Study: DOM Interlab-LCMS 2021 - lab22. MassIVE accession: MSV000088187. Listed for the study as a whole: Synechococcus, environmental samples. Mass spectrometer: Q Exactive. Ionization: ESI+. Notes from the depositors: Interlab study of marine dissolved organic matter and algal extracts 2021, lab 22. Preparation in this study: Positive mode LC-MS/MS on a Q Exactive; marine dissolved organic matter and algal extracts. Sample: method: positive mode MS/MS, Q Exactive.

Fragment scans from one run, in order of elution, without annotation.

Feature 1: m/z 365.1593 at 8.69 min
peak_mz <- c(157.1016, 159.0808, 161.0964, 171.1171, 173.0966, 185.0964, 199.1118, 203.1068, 213.0916, 217.0858, 227.1064, 241.1220, 245.1176, 259.1331, 273.1129, 287.1275, 301.1443, 305.1381, 315.1223, 319.1543, 347.1491, 365.1571)
rel_int <- c(405, 334, 330, 331, 397, 347, 429, 429, 476, 385, 451, 410, 498, 597, 330, 690, 444, 472, 440, 554, 728, 999)

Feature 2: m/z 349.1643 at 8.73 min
peak_mz <- c(183.1170, 185.0964, 187.1121, 197.0960, 201.0915, 201.1275, 215.1062, 225.1278, 243.1020, 243.1384, 257.1170, 257.1540, 271.0963, 271.1326, 285.1486, 289.1432, 303.1594, 313.1434, 317.1010, 317.1389, 331.1539, 349.1617)
rel_int <- c(284, 287, 319, 396, 310, 315, 377, 284, 408, 521, 596, 305, 291, 454, 479, 540, 644, 297, 353, 297, 553, 999)

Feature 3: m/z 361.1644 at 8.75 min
peak_mz <- c(119.0856, 157.1015, 187.1122, 199.0760, 199.1121, 227.1068, 231.1022, 241.1223, 255.1020, 255.1376, 269.1180, 269.1542, 273.1489, 283.1336, 287.1283, 297.1486, 301.1070, 301.1429, 315.1593, 325.1429, 343.1535, 361.1611)
rel_int <- c(253, 212, 245, 216, 305, 348, 230, 486, 317, 436, 336, 242, 221, 327, 253, 270, 326, 428, 445, 225, 461, 999)

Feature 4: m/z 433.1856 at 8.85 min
peak_mz <- c(95.0493, 173.0964, 175.0756, 223.1116, 265.1228, 281.1173, 295.1330, 313.1439, 327.1221, 341.1009, 355.1179, 355.1530, 369.1705, 373.1284, 373.1649, 383.1491, 387.1438, 387.1803, 397.1650, 401.1600, 415.1761, 433.1816)
rel_int <- c(340, 172, 211, 201, 181, 338, 197, 396, 189, 188, 174, 299, 197, 193, 198, 339, 172, 204, 202, 185, 446, 999)

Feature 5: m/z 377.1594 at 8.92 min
peak_mz <- c(145.1016, 185.0964, 199.1121, 211.1122, 229.0864, 229.1227, 239.1068, 243.1021, 243.1387, 253.1220, 257.1176, 271.1327, 285.1122, 285.1489, 299.1277, 313.1434, 317.1379, 327.1226, 331.1530, 345.1338, 359.1486, 377.1573)
rel_int <- c(245, 297, 253, 283, 320, 322, 274, 247, 303, 360, 325, 555, 304, 330, 581, 252, 340, 271, 411, 292, 496, 999)

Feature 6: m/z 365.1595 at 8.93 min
peak_mz <- c(187.1122, 199.1117, 203.1071, 213.0913, 217.1229, 227.1073, 231.1020, 231.1379, 241.1224, 245.1176, 259.1329, 273.1118, 287.1283, 291.1227, 301.1436, 305.1380, 315.1226, 319.1547, 329.1385, 333.1342, 347.1486, 365.1571)
rel_int <- c(357, 432, 350, 336, 375, 508, 326, 320, 526, 482, 387, 544, 697, 359, 624, 401, 381, 549, 391, 470, 476, 999)

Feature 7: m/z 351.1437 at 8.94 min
peak_mz <- c(135.0807, 145.1014, 161.0963, 185.0962, 187.1120, 203.1072, 217.0865, 217.1226, 231.1015, 231.1378, 245.1172, 259.0966, 259.1322, 273.1119, 273.1487, 291.1221, 291.1590, 305.1385, 319.1169, 333.1312, 333.1694, 351.1411)
rel_int <- c(360, 364, 359, 505, 371, 504, 367, 357, 646, 440, 492, 498, 419, 576, 508, 554, 387, 551, 420, 433, 590, 999)

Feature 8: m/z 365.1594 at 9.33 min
peak_mz <- c(107.0856, 109.0649, 157.1016, 159.1171, 199.1121, 213.1280, 217.0862, 217.1227, 227.1070, 231.1021, 241.1228, 245.1176, 259.1328, 269.1172, 273.1120, 287.1279, 301.1436, 305.1384, 319.1542, 333.1324, 347.1483, 365.1572)
rel_int <- c(316, 370, 413, 309, 341, 334, 323, 335, 403, 344, 455, 688, 419, 383, 426, 602, 341, 338, 376, 428, 525, 999)

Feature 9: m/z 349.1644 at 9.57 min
peak_mz <- c(119.0857, 157.1014, 173.0965, 197.1328, 201.0914, 201.1280, 211.1123, 215.1068, 229.0862, 229.1226, 243.1019, 243.1381, 257.1176, 271.1327, 275.1282, 285.1486, 289.1072, 289.1433, 303.1594, 317.1385, 331.1536, 349.1625)
rel_int <- c(215, 254, 290, 268, 229, 271, 253, 395, 279, 402, 261, 430, 287, 364, 260, 324, 312, 472, 324, 320, 524, 999)

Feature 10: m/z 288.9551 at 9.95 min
peak_mz <- c(62.9998, 64.9968, 98.9842, 124.9999, 160.9767, 162.9737, 173.1329, 183.1174, 187.1122, 188.9897, 201.0910, 211.1127, 215.1070, 224.9660, 226.9627, 229.0866, 229.1225, 243.1385, 253.1225, 271.1339, 271.1704, 288.9550)
rel_int <- c(473, 943, 999, 561, 371, 545, 48, 42, 46, 48, 46, 51, 113, 583, 235, 99, 98, 102, 55, 119, 39, 374)

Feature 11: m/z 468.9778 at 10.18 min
peak_mz <- c(168.0056, 169.0133, 174.0677, 175.0755, 186.0160, 209.0450, 300.9723, 326.9508, 468.9781)
rel_int <- c(23, 156, 338, 88, 42, 17, 8, 24, 999)

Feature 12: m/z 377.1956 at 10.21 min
peak_mz <- c(123.0805, 135.0806, 157.1015, 165.0548, 207.0657, 213.1277, 229.1225, 239.1070, 257.1537, 285.1487, 299.1282, 299.1644, 303.1596, 317.1376, 317.1758, 327.1594, 331.1541, 331.1906, 345.1337, 345.1697, 359.1856, 377.1936)
rel_int <- c(257, 227, 253, 368, 263, 223, 268, 227, 338, 239, 313, 333, 311, 372, 280, 295, 267, 276, 237, 999, 325, 502)
